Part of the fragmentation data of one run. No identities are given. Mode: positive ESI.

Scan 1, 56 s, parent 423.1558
<peaks>
423.155[100]
406.161[13]
405.243[1]
405.161[1]
350.103[11]
349.097[3]
343.198[1]
294.035[1]
293.035[2]
289.150[1]
176.017[1]
175.017[1]
</peaks>

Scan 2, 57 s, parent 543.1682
<peaks>
543.167[100]
526.184[18]
525.315[10]
525.173[2]
487.104[49]
470.123[12]
469.117[2]
437.193[2]
414.062[3]
338.024[2]
185.078[8]
184.074[31]
125.002[2]
104.108[5]
</peaks>

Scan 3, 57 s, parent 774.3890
<peaks>
654.112[3]
454.171[10]
453.165[13]
449.157[4]
432.237[43]
415.209[100]
360.180[11]
343.157[16]
281.138[8]
163.075[13]
135.079[3]
119.087[12]
</peaks>

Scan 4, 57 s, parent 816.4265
<peaks>
816.421[56]
474.286[46]
474.133[6]
457.262[33]
449.150[7]
439.247[35]
432.239[52]
415.209[100]
402.226[27]
401.192[6]
397.204[6]
385.202[34]
281.138[10]
263.130[10]
261.110[10]
251.127[34]
133.065[10]
119.086[21]
</peaks>

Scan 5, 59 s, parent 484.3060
<peaks>
484.306[100]
467.368[9]
467.170[1]
449.361[5]
431.356[3]
413.366[1]
403.359[2]
389.344[2]
327.207[2]
327.198[5]
251.131[2]
186.220[2]
177.119[2]
133.084[1]
100.115[4]
89.062[2]
88.113[37]
88.075[1]
</peaks>

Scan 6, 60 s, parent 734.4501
<peaks>
674.220[48]
674.183[17]
674.155[8]
656.182[6]
616.174[100]
614.141[6]
437.192[6]
436.154[6]
422.187[21]
422.140[6]
405.163[28]
399.193[9]
366.137[24]
365.134[15]
349.098[16]
301.218[7]
230.247[58]
184.069[7]
</peaks>

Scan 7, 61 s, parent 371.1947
<peaks>
371.198[100]
354.368[4]
354.186[7]
353.237[16]
336.304[3]
335.303[4]
315.137[89]
268.263[32]
259.070[8]
231.086[6]
185.130[11]
175.015[41]
159.118[4]
157.103[15]
145.102[7]
131.083[3]
59.063[48]
57.073[4]
</peaks>

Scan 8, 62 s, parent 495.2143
<peaks>
495.213[100]
477.325[3]
435.164[4]
435.138[2]
393.020[2]
185.074[12]
184.072[46]
124.997[2]
</peaks>

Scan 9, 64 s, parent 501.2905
<peaks>
501.292[100]
499.600[4]
484.311[17]
484.286[4]
484.238[10]
457.141[1]
445.151[18]
441.206[8]
441.181[6]
441.134[7]
415.207[12]
334.929[4]
274.274[15]
184.069[2]
135.118[1]
119.084[11]
102.128[2]
59.063[10]
</peaks>

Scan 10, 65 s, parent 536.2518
<peaks>
519.232[54]
518.326[6]
466.169[8]
449.148[100]
399.182[13]
393.085[54]
337.024[17]
279.120[10]
260.993[6]
133.065[8]
129.054[3]
105.070[8]
</peaks>

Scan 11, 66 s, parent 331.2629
<peaks>
331.263[97]
314.149[87]
313.254[7]
313.141[6]
295.236[9]
240.071[7]
217.200[6]
206.089[31]
205.086[24]
171.118[5]
150.026[53]
149.023[100]
145.100[7]
131.084[6]
119.083[7]
117.072[6]
92.058[43]
91.055[81]
</peaks>

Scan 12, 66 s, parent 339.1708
<peaks>
339.169[100]
304.236[17]
283.130[19]
283.111[74]
278.958[29]
227.046[95]
219.145[24]
219.056[11]
219.035[9]
219.018[21]
209.035[9]
177.013[8]
177.004[11]
159.034[15]
158.996[59]
129.068[15]
128.062[12]
98.978[31]
</peaks>

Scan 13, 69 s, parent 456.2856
<peaks>
456.288[100]
439.345[1]
439.239[1]
421.330[3]
403.316[2]
397.193[6]
396.264[3]
362.218[1]
239.144[4]
156.139[21]
133.087[1]
98.095[2]
88.115[11]
59.062[9]
</peaks>

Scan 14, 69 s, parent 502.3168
<peaks>
502.318[100]
443.244[6]
435.313[3]
415.204[8]
369.352[3]
361.276[1]
359.212[4]
319.221[1]
304.152[1]
274.275[3]
184.075[2]
135.075[2]
133.068[4]
119.083[3]
88.113[19]
88.078[1]
86.098[1]
59.062[1]
</peaks>

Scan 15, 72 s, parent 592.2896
<peaks>
592.296[100]
575.279[1]
575.258[3]
575.234[2]
562.300[1]
557.373[1]
557.350[1]
533.286[1]
533.257[14]
532.264[12]
476.245[12]
429.165[3]
417.169[2]
314.274[1]
279.163[2]
162.943[1]
146.980[1]
104.107[6]
</peaks>

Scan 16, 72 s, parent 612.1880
<peaks>
612.189[50]
595.160[100]
539.099[25]
483.035[5]
335.177[9]
279.116[14]
271.200[4]
223.052[6]
</peaks>

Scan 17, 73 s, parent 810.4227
<peaks>
810.426[3]
793.535[3]
414.227[3]
397.199[100]
263.126[6]
</peaks>

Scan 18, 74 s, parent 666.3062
<peaks>
666.304[100]
622.268[3]
606.283[39]
550.259[13]
547.200[1]
521.331[1]
520.337[19]
503.181[5]
501.184[1]
423.216[1]
367.196[11]
279.235[1]
184.072[6]
104.109[1]
</peaks>

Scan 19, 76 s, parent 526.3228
<peaks>
520.332[5]
509.403[6]
508.283[18]
467.274[100]
423.247[9]
385.271[51]
343.288[4]
337.271[21]
327.216[4]
327.198[8]
319.204[4]
287.258[4]
227.198[8]
181.027[4]
163.013[3]
161.019[5]
104.107[16]
</peaks>

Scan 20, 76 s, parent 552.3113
<peaks>
552.316[100]
546.337[4]
544.338[4]
535.258[6]
526.326[4]
522.787[7]
503.337[5]
502.320[4]
499.206[2]
494.319[64]
493.287[4]
483.243[3]
480.180[5]
479.181[4]
455.190[3]
343.190[5]
184.069[12]
104.106[12]
</peaks>

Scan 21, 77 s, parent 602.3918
<peaks>
602.389[8]
544.338[100]
526.323[6]
184.073[12]
</peaks>

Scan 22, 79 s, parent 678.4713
<peaks>
678.474[100]
661.452[13]
618.306[59]
618.191[6]
618.170[5]
558.289[7]
520.348[2]
502.337[3]
502.257[4]
439.174[2]
291.230[4]
247.201[2]
221.135[3]
184.073[2]
177.110[2]
104.108[2]
</peaks>

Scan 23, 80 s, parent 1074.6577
<peaks>
1074.655[100]
1064.695[1]
1063.669[11]
1061.662[2]
1040.667[1]
1039.664[2]
566.328[1]
566.310[1]
545.339[1]
544.337[5]
543.326[1]
542.316[2]
526.337[1]
520.336[4]
502.327[1]
184.073[1]
104.107[1]
</peaks>

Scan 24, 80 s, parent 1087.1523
<peaks>
1087.157[100]
1064.675[2]
1063.678[2]
647.435[2]
568.337[8]
567.321[3]
566.326[2]
544.337[45]
543.313[1]
542.319[3]
526.328[4]
520.337[12]
184.073[3]
104.106[2]
</peaks>

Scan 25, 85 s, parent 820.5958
<peaks>
820.597[100]
803.565[1]
635.383[10]
542.322[4]
518.322[24]
459.245[3]
177.112[1]
133.085[2]
</peaks>

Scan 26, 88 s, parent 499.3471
<peaks>
499.348[100]
497.750[1]
496.336[3]
482.379[1]
481.337[4]
187.080[5]
186.078[20]
185.076[16]
184.073[26]
127.005[1]
125.000[2]
86.096[1]
</peaks>

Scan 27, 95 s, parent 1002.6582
<peaks>
1002.662[100]
999.439[2]
992.669[2]
991.667[42]
599.441[1]
518.320[5]
510.355[2]
496.338[15]
478.330[3]
459.240[1]
184.072[1]
</peaks>

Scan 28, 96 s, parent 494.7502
<peaks>
478.337[8]
478.321[16]
476.308[49]
311.255[13]
227.178[28]
222.900[17]
222.794[11]
184.073[100]
125.002[8]
104.107[11]
</peaks>

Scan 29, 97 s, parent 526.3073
<peaks>
526.305[100]
524.512[16]
518.323[11]
459.240[64]
327.218[32]
327.200[64]
186.078[20]
185.073[5]
184.078[15]
184.070[6]
177.119[13]
133.084[21]
104.110[2]
</peaks>

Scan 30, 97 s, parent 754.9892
<peaks>
754.991[76]
599.444[4]
598.273[4]
518.319[100]
496.339[74]
478.327[10]
459.247[18]
184.073[10]
104.106[8]
</peaks>

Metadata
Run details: method: reversed phase LC-QTOF; run type: pooled QC
Title: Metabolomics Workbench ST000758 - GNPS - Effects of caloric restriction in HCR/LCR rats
